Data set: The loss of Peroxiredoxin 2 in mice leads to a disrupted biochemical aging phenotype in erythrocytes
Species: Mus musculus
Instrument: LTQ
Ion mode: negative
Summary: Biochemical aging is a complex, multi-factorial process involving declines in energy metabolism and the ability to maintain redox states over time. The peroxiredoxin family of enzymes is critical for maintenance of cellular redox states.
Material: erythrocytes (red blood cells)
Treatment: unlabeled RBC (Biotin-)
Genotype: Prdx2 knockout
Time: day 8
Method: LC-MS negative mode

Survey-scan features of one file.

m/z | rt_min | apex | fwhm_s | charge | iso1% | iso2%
458.9 | 1.29 | 1.7e3 | 2 | 1 | 26 | -
355.1 | 1.29 | 1.5e3 | 3 | - | - | -
274.9 | 1.29 | 1.4e3 | 4 | - | - | -
229.1 | 1.29 | 6.7e3 | 4 | - | - | -
228.3 | 1.30 | 2.6e3 | 5 | - | - | -
264.2 | 1.30 | 1.5e3 | 2 | - | - | -
682.2 | 1.32 | 1.7e3 | 2 | - | - | -
699.9 | 1.32 | 1.6e3 | 2 | 1 | 25 | -
350.2 | 1.33 | 2.1e3 | 2 | - | - | -
372.9 | 1.33 | 1.7e3 | 2 | - | - | -
274.2 | 1.34 | 1.1e4 | 2 | 1 | 19 | -
224.1 | 1.34 | 3.7e3 | 2 | - | - | -
210.1 | 1.34 | 2.0e3 | 5 | - | - | -
304.9 | 1.36 | 2.4e3 | 2 | - | - | -
286.4 | 1.36 | 1.9e3 | 2 | - | - | -
466.0 | 1.37 | 5.9e3 | 2 | 1 | 33 | 19
326.9 | 1.37 | 2.9e3 | 3 | - | - | -
306.0 | 1.37 | 2.1e3 | 3 | - | - | -
309.3 | 1.37 | 1.7e3 | 2 | - | - | -
375.1 | 1.37 | 1.6e3 | 5 | - | - | -
288.9 | 1.37 | 1.5e3 | 4 | - | - | -
278.0 | 1.38 | 1.3e4 | 2 | - | - | -
407.0 | 1.38 | 1.4e3 | 2 | - | - | -
222.9 | 1.38 | 1.0e4 | 2 | - | - | -
241.1 | 1.38 | 4.3e3 | 5 | - | - | -
203.0 | 1.38 | 2.1e3 | 4 | - | - | -
437.0 | 1.39 | 5.6e3 | 2 | 1 | 29 | -
240.2 | 1.39 | 2.8e3 | 2 | - | - | -
346.1 | 1.39 | 2.5e3 | 2 | - | - | -
397.8 | 1.39 | 2.1e3 | 3 | 1 | 38 | -
301.4 | 1.39 | 2.0e3 | 4 | - | - | -
302.9 | 1.39 | 1.4e3 | 2 | - | - | -
217.0 | 1.41 | 3.2e3 | 4 | - | - | -
559.1 | 1.41 | 1.7e3 | 1 | - | - | -
267.0 | 1.41 | 6.9e3 | 2 | - | - | -
194.2 | 1.41 | 6.6e3 | 2 | - | - | -
402.2 | 1.41 | 3.3e3 | 2 | - | - | -
289.4 | 1.41 | 2.7e3 | 2 | - | - | -
222.2 | 1.41 | 2.5e3 | 5 | - | - | -
372.8 | 1.41 | 1.9e3 | 5 | - | - | -
324.8 | 1.41 | 1.8e3 | 1 | - | - | -
305.2 | 1.41 | 1.5e3 | 2 | - | - | -
300.5 | 1.41 | 1.5e3 | 5 | - | - | -
221.2 | 1.41 | 1.4e3 | 5 | - | - | -
195.0 | 1.42 | 1.3e4 | 4 | 1 | 22 | -
233.1 | 1.42 | 3.1e3 | 3 | - | - | -
300.9 | 1.42 | 2.1e3 | 11 | - | - | -
425.0 | 1.42 | 2.0e3 | 3 | - | - | -
261.0 | 1.42 | 2.0e3 | 5 | - | - | -
224.2 | 1.44 | 1.1e4 | 2 | - | - | -
270.2 | 1.44 | 2.1e3 | 8 | - | - | -
330.0 | 1.44 | 1.6e3 | 5 | - | - | -
377.0 | 1.44 | 1.1e4 | 1 | 1 | 21 | -
168.1 | 1.44 | 4.8e3 | 3 | - | - | -
207.1 | 1.44 | 4.7e3 | 2 | - | - | -
350.2 | 1.45 | 2.4e3 | 5 | - | - | -
178.2 | 1.46 | 2.8e3 | 13 | - | - | -
238.1 | 1.47 | 4.5e3 | 2 | - | - | -
469.1 | 1.47 | 1.5e3 | 1 | - | - | -
206.6 | 1.47 | 1.8e3 | 3 | - | - | -
150.3 | 1.48 | 1.2e4 | 25 | - | - | -
244.6 | 1.49 | 2.7e3 | 2 | - | - | -
480.2 | 1.50 | 3.7e3 | 3 | - | - | -
293.2 | 1.50 | 2.2e3 | 2 | - | - | -
321.7 | 1.50 | 1.4e3 | 2 | - | - | -
228.0 | 1.51 | 5.5e3 | 2 | - | - | -
325.0 | 1.51 | 1.6e3 | 5 | - | - | -
244.1 | 1.51 | 1.4e3 | 4 | - | - | -
302.1 | 1.52 | 3.4e3 | 2 | - | - | -
363.1 | 1.53 | 4.0e3 | 2 | - | - | -
240.2 | 1.53 | 1.9e3 | 3 | - | - | -
295.2 | 1.53 | 1.7e3 | 10 | - | - | -
376.1 | 1.53 | 1.5e3 | 2 | - | - | -
299.3 | 1.53 | 1.4e3 | 4 | - | - | -
355.1 | 1.53 | 3.4e3 | 2 | - | - | -
237.1 | 1.53 | 3.1e3 | 2 | - | - | -
242.3 | 1.53 | 1.6e3 | 5 | - | - | -
259.2 | 1.54 | 5.7e3 | 2 | 1 | 21 | -
206.1 | 1.54 | 1.9e3 | 3 | - | - | -
338.3 | 1.54 | 1.4e3 | 5 | - | - | -
353.2 | 1.56 | 2.1e3 | 3 | - | - | -
132.2 | 1.57 | 3.6e3 | 24 | - | - | -
328.3 | 1.57 | 2.3e3 | 8 | - | - | -
254.3 | 1.57 | 6.3e3 | 2 | - | - | -
160.3 | 1.58 | 2.2e3 | 7 | - | - | -
344.9 | 1.59 | 1.5e3 | 3 | - | - | -
417.0 | 1.60 | 1.9e3 | 2 | 1 | 27 | -
251.0 | 1.60 | 1.5e3 | 5 | - | - | -
236.1 | 1.60 | 3.4e3 | 3 | - | - | -
420.2 | 1.61 | 2.0e3 | 6 | - | - | -
372.5 | 1.62 | 1.6e3 | 2 | - | - | -
285.3 | 1.64 | 1.7e3 | 8 | - | - | -
312.3 | 1.64 | 1.6e3 | 3 | - | - | -
193.1 | 1.65 | 2.9e3 | 3 | - | - | -
311.2 | 1.66 | 1.4e3 | 5 | - | - | -
190.2 | 1.66 | 5.0e3 | 2 | - | - | -
228.3 | 1.66 | 3.1e3 | 11 | - | - | -
246.8 | 1.66 | 1.7e3 | 3 | - | - | -
328.8 | 1.67 | 2.1e3 | 5 | - | - | -
210.1 | 1.67 | 1.4e3 | 4 | - | - | -
244.2 | 1.68 | 1.8e3 | 6 | - | - | -
250.4 | 1.68 | 1.6e3 | 5 | - | - | -
443.1 | 1.69 | 5.9e3 | 2 | 1 | 26 | 17
251.2 | 1.69 | 4.2e3 | 2 | - | - | -
363.4 | 1.69 | 1.5e3 | 5 | - | - | -
192.1 | 1.69 | 1.4e3 | 7 | - | - | -
212.1 | 1.72 | 3.4e3 | 9 | - | - | -
266.3 | 1.72 | 1.7e3 | 5 | - | - | -
383.2 | 1.72 | 1.6e3 | 2 | - | - | -
154.1 | 1.73 | 2.5e3 | 10 | - | - | -
420.8 | 1.73 | 1.5e3 | 5 | - | - | -
182.9 | 1.74 | 1.4e4 | 9 | - | - | -
167.1 | 1.75 | 6.0e3 | 9 | - | - | -
250.1 | 1.75 | 1.5e3 | 7 | - | - | -
247.0 | 1.75 | 1.5e3 | 7 | - | - | -
397.3 | 1.76 | 2.5e3 | 2 | - | - | -
237.0 | 1.76 | 1.9e3 | 2 | - | - | -
182.2 | 1.77 | 5.3e3 | 5 | - | - | -
156.3 | 1.77 | 2.5e3 | 7 | - | - | -
338.6 | 1.77 | 1.8e3 | 6 | - | - | -
390.2 | 1.78 | 1.5e3 | 2 | - | - | -
326.4 | 1.78 | 1.4e3 | 8 | - | - | -
435.1 | 1.79 | 1.5e4 | 1 | 1 | 31 | 14
434.4 | 1.79 | 2.9e3 | 4 | - | - | -
518.7 | 1.79 | 2.0e3 | 2 | - | - | -
330.5 | 1.79 | 1.9e3 | 30 | - | - | -
209.1 | 1.80 | 5.5e3 | 2 | - | - | -
340.3 | 1.80 | 1.6e3 | 3 | - | - | -
291.9 | 1.82 | 1.6e3 | 1 | - | - | -
189.1 | 1.82 | 1.1e4 | 2 | - | - | -
250.8 | 1.82 | 2.3e3 | 7 | - | - | -
333.5 | 1.82 | 1.4e3 | 7 | - | - | -
244.8 | 1.83 | 3.3e3 | 28 | - | - | -
341.2 | 1.83 | 2.7e3 | 3 | - | - | -
386.9 | 1.83 | 2.2e3 | 2 | 1 | 37 | -
372.5 | 1.83 | 1.6e3 | 5 | - | - | -
193.1 | 1.84 | 1.4e4 | 2 | 1 | 22 | -
192.2 | 1.84 | 1.6e3 | 4 | - | - | -
266.7 | 1.84 | 1.6e3 | 5 | - | - | -
342.2 | 1.84 | 1.4e3 | 3 | - | - | -
327.2 | 1.84 | 1.4e3 | 14 | - | - | -
216.2 | 1.85 | 1.8e3 | 16 | - | - | -
316.5 | 1.85 | 2.3e3 | 8 | - | - | -
312.5 | 1.86 | 2.1e3 | 4 | - | - | -
338.1 | 1.86 | 1.5e3 | 4 | - | - | -
372.9 | 1.87 | 2.0e3 | 5 | - | - | -
570.4 | 1.88 | 1.4e3 | 2 | - | - | -
323.9 | 1.88 | 1.5e3 | 3 | - | - | -
250.2 | 1.88 | 1.4e3 | 5 | - | - | -
435.0 | 1.89 | 1.0e4 | 2 | 1 | 32 | 6
239.1 | 1.89 | 4.8e3 | 2 | - | - | -
233.1 | 1.89 | 2.7e3 | 3 | - | - | -
276.0 | 1.89 | 1.7e3 | 4 | - | - | -
346.3 | 1.89 | 1.4e3 | 3 | - | - | -
367.3 | 1.90 | 6.7e3 | 2 | 1 | 18 | -
208.1 | 1.90 | 6.6e3 | 2 | - | - | -
217.2 | 1.90 | 4.2e3 | 3 | - | - | -
210.1 | 1.90 | 3.5e3 | 3 | - | - | -
562.2 | 1.90 | 3.1e3 | 3 | 1 | 41 | -
715.4 | 1.90 | 1.7e3 | 1 | - | - | -
578.0 | 1.90 | 1.5e3 | 3 | 1 | 48 | -
170.3 | 1.91 | 4.3e3 | 5 | - | - | -
268.1 | 1.91 | 3.4e3 | 3 | - | - | -
188.1 | 1.91 | 3.2e3 | 7 | - | - | -
344.3 | 1.91 | 2.4e3 | 3 | - | - | -
272.2 | 1.91 | 2.1e3 | 4 | - | - | -
338.9 | 1.91 | 2.3e3 | 6 | - | - | -
443.0 | 1.92 | 4.5e3 | 2 | - | - | -
258.5 | 1.92 | 1.5e3 | 3 | - | - | -
164.1 | 1.93 | 1.3e4 | 2 | - | - | -
295.2 | 1.93 | 9.1e3 | 2 | 1 | 20 | -
226.1 | 1.93 | 1.6e3 | 16 | - | - | -
223.1 | 1.94 | 2.9e3 | 5 | - | - | -
441.3 | 1.94 | 2.1e3 | 2 | - | - | -
400.6 | 1.94 | 1.6e3 | 2 | 1 | 38 | -
220.2 | 1.94 | 1.6e3 | 8 | - | - | -
244.8 | 1.94 | 3.2e3 | 12 | - | - | -
265.1 | 1.94 | 1.5e3 | 5 | - | - | -
221.1 | 1.96 | 2.2e3 | 2 | - | - | -
327.9 | 1.96 | 1.5e3 | 1 | - | - | -
312.4 | 1.96 | 1.5e3 | 5 | - | - | -
178.1 | 1.97 | 8.2e3 | 2 | - | - | -
267.2 | 1.97 | 2.1e3 | 5 | - | - | -
244.3 | 1.97 | 1.5e3 | 6 | - | - | -
326.8 | 1.97 | 2.2e3 | 5 | - | - | -
156.3 | 2.00 | 2.3e3 | 5 | - | - | -
362.9 | 2.00 | 1.4e3 | 2 | - | - | -
205.0 | 2.00 | 6.7e3 | 3 | - | - | -
328.3 | 2.01 | 2.6e3 | 5 | - | - | -
120.3 | 2.02 | 4.1e3 | 12 | - | - | -
244.3 | 2.02 | 1.7e3 | 2 | - | - | -
316.6 | 2.03 | 2.0e3 | 9 | - | - | -
300.4 | 2.03 | 1.8e3 | 4 | - | - | -
251.3 | 2.04 | 1.4e3 | 4 | - | - | -
327.3 | 2.04 | 1.4e3 | 3 | - | - | -
443.0 | 2.05 | 1.1e4 | 2 | 1 | 25 | 9
427.1 | 2.05 | 2.3e3 | 2 | - | - | -
465.1 | 2.05 | 1.9e3 | 2 | - | - | -
402.1 | 2.07 | 2.0e3 | 4 | - | - | -
758.3 | 2.07 | 2.2e3 | 3 | - | - | -
312.6 | 2.07 | 1.7e3 | 8 | - | - | -
254.6 | 2.08 | 6.5e3 | 31 | - | - | -
483.2 | 2.09 | 1.8e3 | 3 | 1 | 34 | -
266.6 | 2.10 | 1.6e3 | 3 | - | - | -
298.3 | 2.10 | 1.5e3 | 5 | - | - | -
222.0 | 2.11 | 3.0e3 | 5 | - | - | -
485.3 | 2.11 | 1.9e3 | 1 | - | - | -
250.6 | 2.11 | 1.7e3 | 2 | - | - | -
338.6 | 2.13 | 1.8e3 | 4 | - | - | -
156.2 | 2.13 | 1.6e3 | 2 | - | - | -
439.3 | 2.14 | 1.0e4 | 3 | 1 | 28 | -
939.5 | 2.14 | 6.1e3 | 2 | 1 | 32 | -
292.0 | 2.14 | 5.1e3 | 4 | - | - | -
455.3 | 2.14 | 2.5e3 | 3 | 1 | 48 | -
269.3 | 2.15 | 9.4e3 | 3 | - | - | -
244.2 | 2.15 | 4.5e3 | 3 | - | - | -
648.0 | 2.15 | 3.8e3 | 3 | - | - | -
246.1 | 2.15 | 3.2e3 | 3 | - | - | -
623.5 | 2.15 | 2.9e3 | 2 | - | - | -
462.1 | 2.15 | 2.8e3 | 2 | 1 | 37 | -
291.4 | 2.15 | 2.7e3 | 4 | - | - | -
320.6 | 2.15 | 2.6e3 | 3 | 1 | 28 | -
937.7 | 2.15 | 2.6e3 | 2 | - | - | -
204.2 | 2.15 | 2.3e3 | 5 | - | - | -
240.3 | 2.15 | 2.2e3 | 2 | - | - | -
330.9 | 2.15 | 2.0e3 | 3 | - | - | -
265.1 | 2.15 | 1.7e3 | 4 | - | - | -
339.3 | 2.16 | 7.4e3 | 2 | 1 | 17 | 17
206.2 | 2.16 | 5.9e3 | 3 | - | - | -
415.2 | 2.16 | 5.8e3 | 3 | - | - | -
226.1 | 2.16 | 2.1e3 | 2 | - | - | -
252.1 | 2.16 | 2.0e3 | 3 | - | - | -
264.3 | 2.16 | 1.8e3 | 9 | - | - | -
235.0 | 2.16 | 1.6e3 | 5 | - | - | -
646.8 | 2.16 | 2.1e3 | 3 | - | - | -
258.5 | 2.16 | 2.0e3 | 4 | - | - | -
313.6 | 2.16 | 1.4e3 | 5 | - | - | -
203.1 | 2.17 | 5.3e3 | 2 | - | - | -
438.3 | 2.17 | 2.2e3 | 4 | - | - | -
326.9 | 2.17 | 2.0e3 | 7 | - | - | -
286.6 | 2.17 | 1.5e3 | 8 | - | - | -
266.2 | 2.18 | 1.4e3 | 9 | - | - | -
381.2 | 2.19 | 1.4e3 | 4 | - | - | -
329.7 | 2.21 | 2.1e3 | 6 | - | - | -
372.9 | 2.22 | 2.2e3 | 8 | - | - | -
250.3 | 2.22 | 1.4e3 | 3 | - | - | -
192.1 | 2.22 | 1.2e4 | 2 | - | - | -
193.1 | 2.22 | 3.2e3 | 3 | - | - | -
328.1 | 2.22 | 1.5e3 | 4 | - | - | -
784.2 | 2.23 | 6.4e3 | 2 | 1 | 29 | -
328.6 | 2.23 | 1.8e3 | 5 | - | - | -
280.6 | 2.24 | 2.7e3 | 5 | - | - | -
122.3 | 2.25 | 1.3e4 | 5 | - | - | -
191.2 | 2.25 | 2.4e3 | 4 | - | - | -
314.2 | 2.25 | 1.5e3 | 2 | - | - | -
313.1 | 2.25 | 1.4e3 | 4 | - | - | -
529.3 | 2.26 | 1.7e3 | 2 | - | - | -
332.8 | 2.26 | 1.4e3 | 5 | - | - | -
350.4 | 2.28 | 1.4e3 | 5 | - | - | -
247.0 | 2.28 | 1.9e3 | 4 | - | - | -
325.0 | 2.28 | 1.4e3 | 9 | - | - | -
246.7 | 2.29 | 5.4e3 | 3 | - | - | -
417.3 | 2.29 | 1.9e3 | 2 | - | - | -
248.9 | 2.29 | 1.5e3 | 4 | - | - | -
303.3 | 2.29 | 1.5e3 | 11 | - | - | -
250.6 | 2.31 | 2.6e3 | 5 | - | - | -
120.3 | 2.32 | 3.9e3 | 10 | - | - | -
328.2 | 2.32 | 2.0e3 | 2 | - | - | -
258.3 | 2.33 | 1.6e3 | 2 | - | - | -
367.1 | 2.33 | 1.4e3 | 2 | - | - | -
242.4 | 2.34 | 2.0e3 | 8 | - | - | -
383.3 | 2.35 | 7.4e3 | 2 | 1 | 26 | 16
266.7 | 2.35 | 2.1e3 | 2 | - | - | -
338.7 | 2.35 | 2.1e3 | 2 | - | - | -
450.4 | 2.36 | 1.4e3 | 2 | - | - | -
326.9 | 2.37 | 2.1e3 | 6 | - | - | -
386.6 | 2.37 | 1.5e3 | 3 | - | - | -
328.7 | 2.38 | 2.8e3 | 9 | - | - | -
266.9 | 2.38 | 2.0e3 | 4 | - | - | -
331.5 | 2.38 | 1.4e3 | 10 | - | - | -
363.2 | 2.38 | 1.5e3 | 6 | - | - | -
341.2 | 2.38 | 1.4e3 | 4 | - | - | -
342.5 | 2.38 | 1.4e3 | 3 | - | - | -
144.3 | 2.39 | 6.0e3 | 24 | - | - | -
226.2 | 2.39 | 1.5e3 | 7 | - | - | -
156.3 | 2.40 | 1.7e3 | 5 | - | - | -
244.9 | 2.41 | 3.8e3 | 32 | - | - | -
679.8 | 2.41 | 1.8e3 | 2 | - | - | -
573.2 | 2.41 | 1.4e3 | 3 | - | - | -
476.1 | 2.41 | 1.4e3 | 2 | - | - | -
194.1 | 2.41 | 1.5e3 | 4 | - | - | -
316.5 | 2.42 | 2.1e3 | 6 | - | - | -
206.2 | 2.43 | 4.3e3 | 2 | - | - | -
238.1 | 2.43 | 3.6e3 | 3 | - | - | -
210.1 | 2.43 | 2.1e3 | 5 | - | - | -
202.3 | 2.43 | 1.7e3 | 2 | - | - | -
239.1 | 2.44 | 2.6e3 | 3 | - | - | -
339.0 | 2.44 | 1.7e3 | 3 | - | - | -
250.7 | 2.45 | 3.6e3 | 8 | - | - | -
358.1 | 2.45 | 1.7e3 | 2 | - | - | -
417.3 | 2.45 | 1.6e3 | 5 | - | - | -
266.7 | 2.46 | 2.6e3 | 3 | - | - | -
307.3 | 2.46 | 1.4e3 | 4 | - | - | -
329.6 | 2.47 | 1.5e3 | 11 | - | - | -
126.2 | 2.47 | 1.3e4 | 2 | - | - | -
272.2 | 2.47 | 3.8e3 | 3 | - | - | -
174.2 | 2.47 | 2.0e3 | 7 | - | - | -
273.1 | 2.47 | 1.4e3 | 15 | - | - | -
237.2 | 2.48 | 2.8e3 | 5 | - | - | -
315.9 | 2.48 | 2.0e3 | 3 | - | - | -
350.5 | 2.48 | 1.5e3 | 10 | - | - | -
265.2 | 2.49 | 1.5e3 | 7 | - | - | -
313.0 | 2.49 | 1.4e3 | 2 | - | - | -
228.4 | 2.50 | 4.7e3 | 1 | - | - | -
356.2 | 2.50 | 1.5e3 | 9 | - | - | -
302.6 | 2.50 | 1.4e3 | 3 | - | - | -
298.4 | 2.50 | 1.7e3 | 20 | - | - | -
427.3 | 2.52 | 8.1e3 | 3 | 1 | 30 | 6
156.5 | 2.52 | 3.0e3 | 3 | - | - | -
194.0 | 2.52 | 2.2e3 | 2 | - | - | -
356.8 | 2.52 | 1.9e3 | 4 | - | - | -
342.9 | 2.52 | 1.4e3 | 5 | - | - | -
328.6 | 2.53 | 3.1e3 | 3 | - | - | -
330.6 | 2.53 | 2.6e3 | 3 | - | - | -
266.7 | 2.53 | 1.8e3 | 4 | - | - | -
268.0 | 2.53 | 1.8e3 | 3 | - | - | -
395.1 | 2.53 | 1.6e3 | 2 | - | - | -
148.1 | 2.53 | 1.0e4 | 2 | - | - | -
338.6 | 2.53 | 1.8e3 | 7 | - | - | -
238.2 | 2.53 | 1.8e3 | 3 | - | - | -
266.2 | 2.53 | 1.7e3 | 2 | - | - | -
234.1 | 2.53 | 1.6e3 | 8 | - | - | -
274.1 | 2.53 | 1.4e3 | 4 | - | - | -
327.5 | 2.53 | 1.4e3 | 3 | - | - | -
482.8 | 2.53 | 1.4e3 | 5 | - | - | -
365.3 | 2.54 | 2.0e3 | 2 | - | - | -
247.0 | 2.54 | 2.0e3 | 2 | - | - | -
326.5 | 2.54 | 1.7e3 | 6 | - | - | -
440.5 | 2.54 | 1.6e3 | 3 | - | - | -
110.3 | 2.55 | 1.5e3 | 9 | - | - | -
280.4 | 2.56 | 3.0e3 | 6 | - | - | -
285.3 | 2.56 | 1.7e3 | 13 | - | - | -
303.3 | 2.56 | 1.5e3 | 14 | - | - | -
244.4 | 2.57 | 2.4e3 | 3 | - | - | -
240.2 | 2.57 | 1.4e3 | 5 | - | - | -
245.4 | 2.57 | 1.4e3 | 3 | - | - | -
357.1 | 2.58 | 8.4e3 | 2 | 1 | 20 | -
144.3 | 2.58 | 4.3e3 | 13 | - | - | -
250.3 | 2.58 | 3.5e3 | 2 | - | - | -
228.3 | 2.59 | 4.7e3 | 2 | - | - | -
221.1 | 2.59 | 1.6e3 | 9 | - | - | -
325.1 | 2.59 | 1.4e3 | 7 | - | - | -
400.9 | 2.60 | 2.3e3 | 4 | - | - | -
388.7 | 2.60 | 1.5e3 | 3 | - | - | -
170.2 | 2.60 | 4.0e3 | 5 | - | - | -
267.1 | 2.60 | 2.7e3 | 8 | - | - | -
440.0 | 2.60 | 1.6e3 | 6 | - | - | -
272.7 | 2.60 | 1.5e3 | 5 | - | - | -
513.2 | 2.60 | 1.4e3 | 5 | - | - | -
156.3 | 2.61 | 2.7e3 | 5 | - | - | -
316.5 | 2.61 | 2.1e3 | 9 | - | - | -
456.4 | 2.61 | 1.4e3 | 5 | - | - | -
312.6 | 2.62 | 2.1e3 | 7 | - | - | -
331.1 | 2.62 | 1.6e3 | 3 | - | - | -
372.5 | 2.63 | 2.1e3 | 7 | - | - | -
326.6 | 2.63 | 1.4e3 | 5 | - | - | -
194.2 | 2.63 | 6.1e3 | 2 | - | - | -
460.9 | 2.63 | 1.5e3 | 3 | - | - | -
439.2 | 2.63 | 1.5e3 | 1 | - | - | -
291.1 | 2.63 | 1.4e3 | 6 | - | - | -
266.5 | 2.65 | 1.8e3 | 5 | - | - | -
338.4 | 2.65 | 1.7e3 | 6 | - | - | -
398.9 | 2.66 | 1.8e3 | 3 | - | - | -
351.0 | 2.66 | 1.6e3 | 2 | - | - | -
225.1 | 2.66 | 3.8e3 | 3 | - | - | -
300.5 | 2.66 | 2.3e3 | 8 | - | - | -
327.0 | 2.66 | 2.1e3 | 20 | - | - | -
334.0 | 2.66 | 1.9e3 | 3 | - | - | -
299.3 | 2.66 | 1.5e3 | 7 | - | - | -
471.3 | 2.67 | 7.3e3 | 2 | - | - | -
286.8 | 2.67 | 3.9e3 | 3 | - | - | -
237.1 | 2.68 | 2.9e3 | 4 | - | - | -
313.2 | 2.68 | 1.8e3 | 11 | - | - | -
206.2 | 2.69 | 2.1e3 | 7 | - | - | -
187.1 | 2.69 | 9.4e3 | 3 | - | - | -
226.3 | 2.70 | 1.8e3 | 14 | - | - | -
325.2 | 2.71 | 1.5e3 | 3 | - | - | -
402.9 | 2.71 | 1.5e3 | 3 | - | - | -
367.2 | 2.72 | 2.9e3 | 3 | - | - | -
249.1 | 2.72 | 1.8e3 | 5 | - | - | -
260.1 | 2.72 | 1.5e3 | 4 | - | - | -
460.2 | 2.73 | 3.1e3 | 2 | 1 | 35 | -
340.8 | 2.73 | 1.7e3 | 5 | - | - | -
233.1 | 2.73 | 1.7e3 | 10 | - | - | -
238.1 | 2.74 | 5.5e3 | 2 | - | - | -
203.1 | 2.74 | 4.0e3 | 8 | - | - | -
370.9 | 2.75 | 1.6e3 | 3 | - | - | -
177.1 | 2.75 | 6.1e3 | 3 | - | - | -
400.9 | 2.75 | 1.6e3 | 2 | - | - | -
272.3 | 2.75 | 1.4e3 | 6 | - | - | -
